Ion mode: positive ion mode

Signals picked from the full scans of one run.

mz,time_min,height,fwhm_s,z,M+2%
702.538,15.40,8.2e1,7,-,-
401.290,15.40,8.1e1,4,-,-
612.531,15.40,6.3e1,5,-,-
465.416,15.40,6.2e1,5,-,-
650.647,15.40,5.5e1,3,-,-
499.392,15.40,4.7e1,6,-,-
515.414,15.40,4.5e1,4,-,-
549.507,15.41,9.5e1,8,-,-
521.482,15.41,9.4e1,17,-,-
527.425,15.41,7.0e1,3,-,-
408.353,15.41,5.8e1,4,-,-
595.592,15.41,4.8e1,7,-,-
488.414,15.41,4.6e1,4,-,-
649.637,15.41,4.5e1,10,-,-
551.523,15.41,8.1e1,4,-,-
636.633,15.41,7.3e1,6,-,-
810.540,15.41,6.8e1,4,-,-
146.984,15.41,5.5e1,8,-,-
419.336,15.41,4.7e1,9,-,-
644.483,15.41,4.3e1,7,-,-
439.393,15.41,4.2e1,3,-,-
351.270,15.41,3.6e1,3,-,-
505.450,15.42,7.6e1,25,-,-
423.350,15.42,7.5e1,4,-,-
101.010,15.42,4.9e1,37,-,-
663.478,15.42,4.5e1,5,-,-
156.996,15.42,3.6e1,3,-,-
635.623,15.42,3.6e1,7,-,-
526.529,15.43,8.2e1,13,-,-
495.460,15.43,8.2e1,13,-,-
473.365,15.43,5.8e1,8,-,-
437.370,15.43,5.7e1,4,-,-
555.451,15.43,4.6e1,3,-,-
415.305,15.43,4.2e1,7,-,-
580.568,15.44,1.1e2,4,-,-
476.417,15.44,7.6e1,16,-,-
547.500,15.44,7.4e1,10,-,-
575.520,15.44,7.2e1,5,-,-
554.560,15.44,6.9e1,10,-,-
615.485,15.44,6.8e1,6,-,-
630.589,15.44,6.0e1,14,-,-
527.437,15.44,5.6e1,3,-,-
517.453,15.44,5.3e1,7,-,-
425.373,15.44,4.9e1,12,-,-
619.600,15.44,4.6e1,3,-,-
795.542,15.44,3.9e1,4,-,-
614.491,15.45,1.3e2,12,-,-
498.399,15.45,9.7e1,14,-,-
495.470,15.45,8.7e1,9,-,-
493.451,15.45,7.9e1,4,-,-
479.433,15.45,7.6e1,9,-,-
541.438,15.45,5.8e1,5,-,-
605.577,15.45,5.7e1,13,-,-
559.502,15.45,5.7e1,9,-,-
659.524,15.45,5.5e1,13,-,-
149.024,15.45,5.4e1,13,-,-
165.992,15.45,5.4e1,7,-,-
433.341,15.45,5.1e1,4,-,-
603.562,15.45,4.8e1,11,-,-
377.307,15.45,4.5e1,3,-,-
684.614,15.45,4.4e1,3,-,-
393.310,15.45,3.8e1,6,-,-
499.505,15.45,3.8e1,10,-,-
532.477,15.46,1.2e2,7,-,-
490.427,15.46,7.5e1,6,-,-
408.360,15.46,6.8e1,10,-,-
245.881,15.46,6.0e1,14,-,-
380.326,15.46,5.9e1,5,-,-
502.436,15.46,5.5e1,8,-,-
474.399,15.46,5.4e1,5,-,-
541.447,15.46,4.4e1,9,-,-
707.499,15.46,4.3e1,5,-,-
538.530,15.47,1.3e2,5,-,-
560.517,15.47,1.2e2,15,-,-
424.371,15.47,9.0e1,15,-,-
422.363,15.47,6.8e1,6,-,-
513.408,15.47,6.5e1,5,-,-
601.516,15.47,5.6e1,6,-,-
409.352,15.47,4.3e1,11,-,-
631.573,15.47,3.8e1,4,-,-
566.552,15.47,1.1e2,9,-,-
437.379,15.47,5.9e1,5,-,-
286.906,15.47,4.4e1,22,-,-
664.663,15.47,4.3e1,8,-,-
334.309,15.48,1.1e2,9,-,-
442.429,15.48,4.5e1,5,-,-
623.629,15.48,4.3e1,8,-,-
616.461,15.48,4.2e1,5,-,-
663.457,15.48,4.0e1,4,-,-
698.621,15.48,3.7e1,4,-,-
554.464,15.49,7.8e1,4,-,-
366.320,15.49,7.8e1,13,-,-
579.553,15.49,6.7e1,9,-,-
469.450,15.49,5.0e1,6,-,-
660.639,15.49,4.9e1,8,-,-
500.411,15.49,4.5e1,3,-,-
637.641,15.49,4.5e1,4,-,-
674.652,15.49,4.4e1,4,-,-
564.541,15.50,1.3e2,26,-,-
571.475,15.50,7.6e1,6,-,-
618.600,15.50,7.4e1,4,-,-
455.381,15.50,7.0e1,7,-,-
543.452,15.50,6.6e1,11,-,-
394.347,15.50,5.2e1,5,-,-
409.359,15.50,5.1e1,3,-,-
448.382,15.50,4.6e1,8,-,-
527.540,15.50,4.1e1,6,-,-
631.597,15.50,4.1e1,5,-,-
576.542,15.51,1.2e2,17,-,-
498.501,15.51,1.0e2,6,-,-
271.273,15.51,9.7e1,5,-,-
478.434,15.51,9.2e1,13,-,-
423.355,15.51,7.9e1,10,-,-
436.380,15.51,7.0e1,17,-,-
557.460,15.51,6.5e1,9,-,-
646.623,15.51,6.3e1,4,-,-
703.545,15.51,4.6e1,5,-,-
474.395,15.51,4.5e1,5,-,-
426.401,15.51,4.3e1,8,-,-
302.897,15.51,3.8e1,29,-,-
509.478,15.52,1.1e2,7,-,-
540.548,15.52,8.2e1,13,1,-
519.470,15.52,7.5e1,14,-,-
547.505,15.52,7.2e1,4,-,-
443.328,15.52,6.8e1,9,-,-
368.311,15.52,4.0e1,10,-,-
533.349,15.52,4.0e1,4,-,-
466.419,15.53,1.2e2,8,-,-
492.446,15.53,1.2e2,6,-,-
658.518,15.53,1.0e2,8,-,-
271.276,15.53,8.9e1,8,-,-
491.431,15.53,7.4e1,8,-,-
465.407,15.53,7.4e1,9,-,-
632.602,15.53,7.2e1,5,-,-
648.635,15.53,7.1e1,8,-,-
545.471,15.53,6.9e1,9,-,-
481.454,15.53,6.9e1,8,-,-
593.559,15.53,6.5e1,6,-,-
596.619,15.53,6.5e1,5,-,-
502.424,15.53,6.4e1,6,-,-
527.428,15.53,6.2e1,9,-,-
494.808,15.53,5.4e1,10,-,-
475.397,15.53,5.4e1,4,-,-
621.605,15.53,5.3e1,7,-,-
282.281,15.53,4.6e1,7,-,-
515.418,15.53,4.6e1,5,-,-
575.409,15.53,4.2e1,3,-,-
661.651,15.53,3.7e1,4,-,-
690.668,15.53,3.7e1,8,-,-
661.489,15.53,3.6e1,7,-,-
512.513,15.53,1.1e2,19,-,-
335.282,15.53,1.0e2,21,-,-
561.519,15.53,7.3e1,8,-,-
421.352,15.53,5.4e1,5,-,-
273.168,15.53,4.7e1,6,-,-
790.597,15.53,4.5e1,20,-,-
313.238,15.53,3.9e1,6,-,-
486.389,15.53,3.6e1,4,-,-
610.619,15.54,7.7e1,4,-,-
463.401,15.54,5.5e1,4,-,-
654.584,15.54,5.5e1,7,-,-
439.383,15.54,5.4e1,6,-,-
291.250,15.54,4.8e1,21,-,-
569.473,15.54,4.6e1,8,-,-
165.991,15.54,4.6e1,11,-,-
368.303,15.54,4.0e1,4,-,-
544.480,15.55,8.6e1,32,-,-
517.445,15.55,6.8e1,3,-,-
441.347,15.55,6.3e1,4,-,-
503.426,15.55,5.9e1,22,-,-
425.362,15.55,5.5e1,6,-,-
654.608,15.55,4.5e1,5,-,-
369.300,15.55,4.0e1,3,-,-
619.425,15.55,4.0e1,7,-,-
636.638,15.56,6.9e1,7,-,-
662.651,15.56,6.1e1,7,-,-
535.492,15.57,9.8e1,4,-,-
622.617,15.57,8.7e1,22,-,-
516.447,15.57,8.6e1,7,-,-
505.441,15.57,8.0e1,6,-,-
624.644,15.57,5.8e1,8,-,-
456.454,15.57,5.4e1,5,1,-
442.437,15.57,4.6e1,4,-,-
409.349,15.57,4.4e1,2,-,-
595.596,15.57,4.1e1,5,-,-
514.437,15.57,3.6e1,5,-,-
521.489,15.58,1.0e2,4,-,-
573.481,15.58,8.8e1,6,-,-
568.574,15.58,8.7e1,14,-,-
493.452,15.58,7.5e1,5,-,-
336.294,15.58,3.9e1,6,-,-
670.582,15.59,6.8e1,6,-,-
491.437,15.59,6.8e1,7,-,-
619.592,15.59,6.5e1,9,-,-
674.651,15.59,5.5e1,9,-,-
455.425,15.59,4.3e1,5,-,-
594.585,15.59,1.0e2,15,-,-
676.664,15.59,4.6e1,5,-,-
568.466,15.59,4.0e1,7,-,-
353.287,15.59,3.9e1,12,-,-
384.349,15.59,3.8e1,5,-,-
556.462,15.60,1.2e2,6,-,-
495.464,15.60,9.4e1,5,-,-
602.560,15.60,9.0e1,14,-,-
481.447,15.60,7.4e1,13,-,-
513.421,15.60,6.3e1,10,-,-
457.352,15.60,5.9e1,17,-,-
454.439,15.60,5.8e1,6,-,-
746.559,15.60,5.4e1,8,-,-
583.480,15.60,5.3e1,4,-,-
500.514,15.60,4.4e1,5,-,-
354.297,15.60,4.1e1,5,-,-
313.246,15.60,3.8e1,4,-,-
518.465,15.61,1.3e2,12,-,-
584.492,15.61,1.1e2,9,-,-
519.460,15.61,8.1e1,8,-,-
616.466,15.61,6.3e1,6,-,-
513.412,15.61,6.2e1,5,-,-
644.608,15.61,5.9e1,5,-,-
640.584,15.61,5.1e1,3,-,-
494.815,15.61,4.7e1,3,-,-
407.335,15.61,4.0e1,11,-,-
744.577,15.61,3.5e1,7,-,-
466.423,15.62,1.1e2,9,-,-
582.575,15.62,8.6e1,5,-,-
443.336,15.62,8.1e1,10,-,-
517.441,15.62,7.2e1,5,-,-
643.587,15.62,4.3e1,8,-,-
498.503,15.63,9.5e1,3,-,-
561.513,15.63,8.7e1,13,-,-
579.555,15.63,8.0e1,5,-,-
284.910,15.63,7.3e1,18,-,-
483.460,15.63,7.2e1,8,-,-
499.398,15.63,6.4e1,7,-,-
647.616,15.63,5.3e1,8,-,-
501.411,15.63,5.1e1,8,-,-
282.278,15.63,4.3e1,5,-,-
367.312,15.63,4.1e1,5,-,-
444.345,15.63,3.9e1,6,-,-
621.442,15.63,3.9e1,5,-,-
486.499,15.63,3.9e1,4,-,-
714.685,15.63,3.7e1,5,-,-
760.580,15.63,3.7e1,11,-,-
492.451,15.64,1.1e2,27,-,-
604.578,15.64,1.0e2,20,-,-
401.290,15.64,1.0e2,10,-,-
507.470,15.64,8.8e1,13,-,-
462.398,15.64,6.4e1,5,-,-
568.477,15.64,5.9e1,8,-,-
422.364,15.64,5.8e1,4,-,-
433.343,15.64,5.2e1,11,-,-
469.456,15.64,5.0e1,6,-,-
474.382,15.64,4.7e1,4,-,-
635.622,15.64,4.7e1,10,-,-
651.650,15.64,4.4e1,8,-,-
596.494,15.64,4.2e1,4,-,-
688.524,15.64,3.8e1,5,-,-
592.571,15.65,1.3e2,16,-,-
529.428,15.65,9.3e1,19,-,-
557.468,15.65,7.6e1,8,-,-
571.470,15.65,7.5e1,3,-,-
646.616,15.65,7.1e1,6,-,-
391.284,15.65,5.8e1,8,-,-
627.539,15.65,4.9e1,4,-,-
397.334,15.65,4.6e1,4,-,-
452.408,15.65,1.0e2,8,-,-
575.531,15.65,8.2e1,8,-,-
613.527,15.65,6.3e1,4,-,-
583.586,15.65,4.0e1,4,-,-
580.574,15.66,1.2e2,10,-,-
445.326,15.66,1.1e2,15,-,-
558.497,15.66,1.1e2,23,-,-
608.602,15.66,1.0e2,19,-,-
533.482,15.66,9.1e1,11,-,-
464.415,15.66,7.4e1,3,-,-
493.440,15.66,7.3e1,3,-,-
581.566,15.66,7.1e1,3,-,-
437.371,15.66,6.7e1,14,-,-
456.444,15.66,5.8e1,7,-,-
654.603,15.66,5.3e1,6,-,-
644.499,15.66,5.0e1,2,-,-
517.451,15.66,4.9e1,4,-,-
678.676,15.66,4.9e1,4,-,-
407.341,15.66,4.7e1,4,-,-
394.343,15.66,4.6e1,7,-,-
351.270,15.66,3.9e1,5,-,-
460.364,15.66,3.6e1,5,-,-
511.497,15.67,9.6e1,34,-,-
459.344,15.67,7.7e1,16,-,-
660.641,15.67,6.7e1,12,-,-
476.410,15.67,6.6e1,6,-,-
595.581,15.67,6.5e1,7,-,-
555.449,15.67,5.2e1,4,-,-
501.398,15.67,5.0e1,5,-,-
672.647,15.67,4.6e1,4,-,-
658.633,15.67,4.4e1,15,-,-
637.637,15.67,4.3e1,4,-,-
286.910,15.67,3.8e1,4,-,-
338.338,15.68,1.3e2,5,-,-
563.529,15.68,1.1e2,17,-,-
481.440,15.68,6.8e1,4,-,-
439.393,15.68,6.1e1,5,-,-
663.470,15.68,5.6e1,16,-,-
649.619,15.68,5.0e1,6,-,-
313.237,15.68,4.3e1,5,-,-
610.617,15.69,8.4e1,8,-,-
497.485,15.69,7.9e1,4,-,-
384.345,15.69,6.1e1,10,-,-
540.548,15.70,1.1e2,8,-,-
795.545,15.70,4.9e1,4,-,-
484.484,15.71,9.1e1,23,-,-
273.163,15.71,4.9e1,14,-,-
698.631,15.71,4.5e1,4,-,-
514.539,15.71,3.6e1,4,-,-
182.966,15.71,9.6e1,7,-,-
470.465,15.71,8.1e1,11,-,-
407.336,15.71,5.1e1,4,-,-
500.395,15.71,4.8e1,2,-,-
368.307,15.71,4.4e1,7,-,-
557.469,15.72,8.6e1,4,-,-
632.599,15.72,8.3e1,8,-,-
357.261,15.72,7.6e1,12,-,-
479.421,15.72,7.5e1,5,-,-
527.429,15.72,6.9e1,13,-,-
474.397,15.72,4.7e1,6,-,-
690.685,15.72,4.6e1,4,-,-
339.347,15.72,4.0e1,5,-,-
659.622,15.72,3.9e1,4,-,-
382.340,15.72,3.6e1,5,-,-
549.515,15.73,1.2e2,25,-,-
243.886,15.73,1.1e2,10,-,-
565.548,15.73,9.7e1,9,-,-
632.610,15.73,9.7e1,16,-,-
582.596,15.73,7.9e1,9,-,-
422.369,15.73,7.4e1,23,-,-
491.430,15.73,7.2e1,7,-,-
662.641,15.73,7.1e1,9,-,-
468.384,15.73,6.9e1,6,-,-
419.331,15.73,4.9e1,4,-,-
500.506,15.73,4.9e1,8,-,-
533.362,15.73,4.6e1,5,-,-
678.254,15.73,3.8e1,9,-,-
744.597,15.73,3.7e1,3,-,-
532.481,15.74,1.3e2,23,-,-
521.481,15.74,1.1e2,12,-,-
533.474,15.74,9.3e1,5,-,-
493.449,15.74,8.3e1,8,-,-
545.485,15.74,7.4e1,7,-,-
449.382,15.74,6.9e1,6,-,-
475.400,15.74,6.0e1,3,-,-
554.452,15.74,5.9e1,5,-,-
489.334,15.74,5.3e1,6,-,-
751.525,15.74,5.1e1,8,-,-
349.281,15.74,4.9e1,5,-,-
623.508,15.74,4.4e1,5,-,-
444.344,15.74,4.3e1,5,-,-
598.619,15.74,3.7e1,5,-,-
366.317,15.75,8.1e1,18,-,-
545.474,15.75,7.3e1,13,-,-
631.584,15.75,5.5e1,6,-,-
527.535,15.75,5.2e1,18,-,-
644.607,15.75,5.1e1,3,-,-
714.570,15.75,4.3e1,3,-,-
668.285,15.76,1.1e2,7,-,-
591.562,15.76,9.4e1,19,-,-
490.432,15.76,7.2e1,14,-,-
467.433,15.76,6.1e1,5,-,-
703.546,15.76,6.0e1,12,-,-
674.658,15.76,5.1e1,3,-,-
513.519,15.76,4.5e1,11,-,-
530.452,15.77,9.6e1,9,-,-
141.981,15.77,8.4e1,5,-,-
379.304,15.77,7.7e1,33,-,-
500.405,15.77,3.7e1,5,-,-
628.542,15.77,1.1e2,12,-,-
478.436,15.77,9.9e1,10,-,-
561.506,15.77,9.6e1,11,-,-
558.487,15.77,9.3e1,6,-,-
616.462,15.77,7.8e1,8,-,-
595.598,15.77,6.7e1,10,-,-
501.407,15.77,6.3e1,7,-,-
145.956,15.77,5.3e1,24,-,-
471.370,15.77,4.9e1,8,-,-
672.504,15.77,4.5e1,5,-,-
574.528,15.78,1.3e2,27,-,-
554.561,15.78,1.2e2,17,-,-
565.537,15.78,1.1e2,12,-,-
507.463,15.78,1.0e2,22,-,-
630.600,15.78,8.1e1,8,-,-
408.361,15.78,7.2e1,3,-,-
484.491,15.78,6.6e1,8,-,-
377.303,15.78,6.1e1,4,-,-
426.401,15.78,5.3e1,8,-,-
469.362,15.78,4.7e1,4,-,-
569.576,15.78,4.7e1,3,-,-
675.633,15.78,4.3e1,5,-,-
834.630,15.78,3.6e1,6,-,-
547.495,15.79,1.1e2,17,-,-
575.522,15.79,9.9e1,5,-,-
559.486,15.79,8.7e1,14,-,-
